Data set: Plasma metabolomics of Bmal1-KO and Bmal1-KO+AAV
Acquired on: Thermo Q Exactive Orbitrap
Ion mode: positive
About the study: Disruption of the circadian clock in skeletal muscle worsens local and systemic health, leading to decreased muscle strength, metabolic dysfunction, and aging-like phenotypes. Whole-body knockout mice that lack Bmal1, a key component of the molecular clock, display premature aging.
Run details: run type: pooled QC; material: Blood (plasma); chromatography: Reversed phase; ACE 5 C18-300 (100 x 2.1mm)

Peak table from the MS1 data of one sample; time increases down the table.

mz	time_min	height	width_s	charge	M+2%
170.117	8.44	7.4e4	3	-	-
188.128	8.44	4.5e4	5	-	-
269.135	8.45	5.6e4	4	-	-
202.144	8.46	1.8e5	3	-	-
211.094	8.48	1.0e5	17	-	-
608.384	8.49	3.9e4	3	-	-
113.107	8.50	7.2e4	217	-	-
231.112	8.54	2.2e5	2	1	-
234.131	8.54	9.4e4	3	1	-
199.130	8.55	5.6e4	3	-	-
81.070	8.55	2.6e5	5	1	-
199.086	8.56	3.8e4	2	-	-
271.114	8.56	1.2e5	5	1	-
326.708	8.57	3.4e4	3	-	-
335.222	8.57	5.1e4	2	-	-
216.159	8.58	4.5e4	12	-	-
127.075	8.59	2.7e5	93	-	-
153.091	8.59	2.6e5	98	-	-
235.093	8.59	1.8e5	8	1	-
172.133	8.59	4.6e4	13	-	-
258.169	8.59	1.6e5	8	1	-
209.114	8.59	7.8e4	7	-	-
170.082	8.59	7.7e4	2	-	-
289.117	8.59	6.9e4	2	-	-
171.089	8.59	6.5e4	2	-	-
169.076	8.59	4.3e4	2	-	-
93.070	8.59	4.2e4	212	-	-
230.138	8.61	8.1e4	11	-	-
213.111	8.62	7.9e4	11	-	-
202.519	8.62	3.7e4	3	-	-
133.032	8.62	2.3e5	3	-	-
347.040	8.62	1.7e5	2	1	-
279.052	8.62	1.0e5	2	-	-
73.029	8.62	8.5e4	3	-	-
204.123	8.62	4.5e4	8	-	-
251.185	8.63	8.8e4	5	-	-
273.166	8.63	8.4e4	5	-	-
307.110	8.63	1.3e5	3	1	-
187.096	8.63	9.8e4	5	-	-
287.088	8.64	8.4e4	4	-	-
191.164	8.64	6.3e4	3	-	-
209.078	8.64	5.0e4	6	-	-
357.234	8.65	4.2e4	2	-	-
145.122	8.66	2.7e5	7	1	-
207.159	8.66	4.5e4	10	-	-
348.721	8.66	3.5e4	3	-	-
147.138	8.67	4.0e4	3	-	-
133.064	8.67	3.9e4	318	-	-
141.063	8.70	5.0e4	6	-	-
257.146	8.71	1.1e5	3	-	-
247.997	8.71	7.8e4	3	-	-
121.019	8.71	5.6e4	3	-	-
126.505	8.71	5.0e4	2	-	-
130.024	8.71	2.0e5	3	-	-
278.060	8.71	1.4e5	4	-	-
313.070	8.71	8.8e4	3	-	-
197.008	8.71	7.4e4	2	-	-
489.168	8.71	6.9e4	2	-	-
505.133	8.71	6.6e4	2	-	-
157.060	8.71	5.2e4	2	-	-
150.022	8.71	4.1e4	3	-	-
533.132	8.71	3.5e4	2	-	-
257.007	8.71	3.4e4	2	-	-
200.016	8.72	3.7e5	2	-	-
74.024	8.72	3.4e5	3	-	-
141.532	8.72	1.4e5	3	-	-
272.052	8.72	1.1e5	2	-	-
129.007	8.72	1.0e5	3	-	-
213.018	8.72	1.0e5	3	-	-
135.042	8.72	8.4e4	2	-	-
511.150	8.72	8.2e4	2	-	-
127.526	8.72	7.7e4	3	-	-
248.147	8.72	7.6e4	2	-	-
201.050	8.72	5.8e4	3	-	-
276.951	8.72	5.8e4	3	-	-
220.002	8.72	5.1e4	3	-	-
197.040	8.72	4.6e4	3	-	-
190.002	8.72	4.3e4	3	-	-
131.023	8.72	3.6e4	3	-	-
138.514	8.72	3.6e4	3	-	-
175.012	8.72	3.5e4	1	-	-
221.998	8.72	3.5e4	2	-	-
527.115	8.72	3.5e4	3	-	-
148.039	8.72	3.5e4	25	-	-
70.029	8.72	3.4e4	2	-	-
181.083	8.72	1.8e5	4	-	-
228.990	8.72	4.9e4	3	-	-
318.049	8.72	4.3e4	3	-	-
159.101	8.73	8.3e4	7	-	-
306.190	8.73	3.5e4	3	-	-
128.107	8.73	7.7e4	142	-	-
95.086	8.74	1.8e5	7	-	-
285.130	8.76	4.5e4	4	-	-
157.085	8.77	2.5e5	6	-	-
175.096	8.77	1.1e5	4	-	-
148.052	8.77	3.4e4	4	-	-
129.064	8.77	3.4e4	3	-	-
131.106	8.80	5.5e4	20	-	-
158.040	8.80	5.4e4	85	-	-
90.507	8.81	5.8e4	35	-	-
131.533	8.82	6.5e4	1	-	-
119.013	8.83	5.7e4	155	-	-
227.163	8.84	5.0e4	9	-	-
267.156	8.84	3.8e4	7	-	-
361.190	8.84	3.7e4	3	-	-
181.099	8.85	4.4e4	2	-	-
123.049	8.86	4.5e4	2	-	-
271.114	8.87	9.2e4	3	-	-
287.088	8.87	6.5e4	4	-	-
294.190	8.87	3.8e4	3	-	-
259.089	8.87	4.9e4	2	-	-
217.179	8.87	8.9e4	5	-	-
167.055	8.88	1.6e5	5	-	-
190.071	8.88	1.1e5	5	-	-
149.044	8.88	1.7e5	4	-	-
114.558	8.88	5.1e4	5	-	-
331.107	8.92	1.9e5	2	1	-
347.081	8.92	9.1e4	3	1	-
309.126	8.93	1.2e5	2	1	-
219.195	8.93	6.5e4	3	-	-
285.130	8.93	4.0e4	5	-	-
281.149	8.96	2.5e5	3	1	-
155.070	8.96	8.9e4	17	-	-
188.128	8.98	5.7e4	18	-	-
89.060	8.98	1.5e5	8	-	-
216.159	8.98	6.2e4	18	-	-
90.507	8.98	5.5e4	7	-	-
107.070	8.99	3.4e5	5	1	-
208.190	8.99	2.6e5	4	1	-
180.159	8.99	1.3e5	5	-	-
142.122	8.99	5.7e4	25	-	-
281.030	9.00	4.4e4	3	-	-
329.156	9.03	4.2e4	3	-	-
145.076	9.03	3.4e4	3	-	-
193.083	9.05	6.1e4	16	-	-
201.184	9.06	3.3e4	4	-	-
285.130	9.07	5.2e4	4	-	-
251.125	9.07	4.4e4	10	-	-
90.507	9.07	6.0e4	4	-	-
179.063	9.07	5.4e4	5	-	-
245.138	9.07	3.8e4	3	-	-
213.146	9.08	1.2e5	3	-	-
191.164	9.08	9.0e4	3	-	-
411.192	9.11	6.7e4	3	1	-
239.088	9.13	1.7e5	16	1	-
218.110	9.13	4.9e4	341	-	-
271.114	9.14	1.1e5	4	-	-
262.164	9.14	7.2e4	13	-	-
294.190	9.14	5.4e4	4	-	-
287.088	9.14	5.0e4	4	-	-
233.027	9.14	5.6e4	2	-	-
177.163	9.14	4.2e4	3	-	-
184.122	9.15	8.0e4	40	-	-
131.533	9.15	6.5e4	2	-	-
285.130	9.17	7.4e4	3	-	-
309.226	9.17	5.4e4	5	-	-
153.054	9.19	1.2e5	14	-	-
232.169	9.21	4.1e4	3	-	-
201.184	9.22	1.4e5	3	1	-
241.177	9.22	8.6e4	3	-	-
236.147	9.23	9.9e4	3	-	-
258.128	9.23	6.7e4	3	-	-
207.159	9.24	6.9e4	3	-	-
209.114	9.27	9.1e4	4	-	-
187.132	9.27	8.6e4	4	-	-
202.143	9.28	9.5e4	6	-	-
230.174	9.29	1.0e5	10	1	-
207.099	9.29	1.0e5	6	-	-
133.032	9.30	3.2e5	3	1	6
73.029	9.30	1.8e5	3	-	-
262.989	9.30	3.9e4	3	-	-
237.117	9.32	4.2e4	2	-	-
201.112	9.32	1.7e5	4	1	-
187.078	9.35	7.9e4	4	-	-
329.156	9.35	3.7e4	3	-	-
275.126	9.37	4.7e4	4	-	-
252.139	9.38	3.6e4	2	-	-
177.127	9.39	8.6e4	3	-	-
277.053	9.39	1.7e5	3	1	9
237.061	9.39	3.3e4	2	-	-
235.132	9.40	9.2e4	3	-	-
173.030	9.40	6.3e4	164	-	-
179.070	9.41	3.4e4	3	-	-
189.112	9.41	2.8e5	3	1	-
155.059	9.41	7.5e4	3	-	-
143.551	9.42	3.5e4	2	-	-
90.507	9.46	5.7e4	30	-	-
114.558	9.46	7.1e4	1	-	-
476.190	9.46	5.5e4	3	-	-
123.049	9.46	5.3e4	2	-	-
411.192	9.47	5.5e4	3	1	-
173.117	9.49	2.6e5	3	1	-
195.099	9.49	1.3e5	4	-	-
110.105	9.50	4.5e4	5	-	-
239.161	9.51	2.1e5	4	1	-
179.104	9.53	1.3e5	4	1	-
202.180	9.53	3.8e4	4	-	-
193.131	9.53	4.7e4	4	-	-
159.138	9.55	6.1e4	5	-	-
191.127	9.57	5.3e4	5	-	-
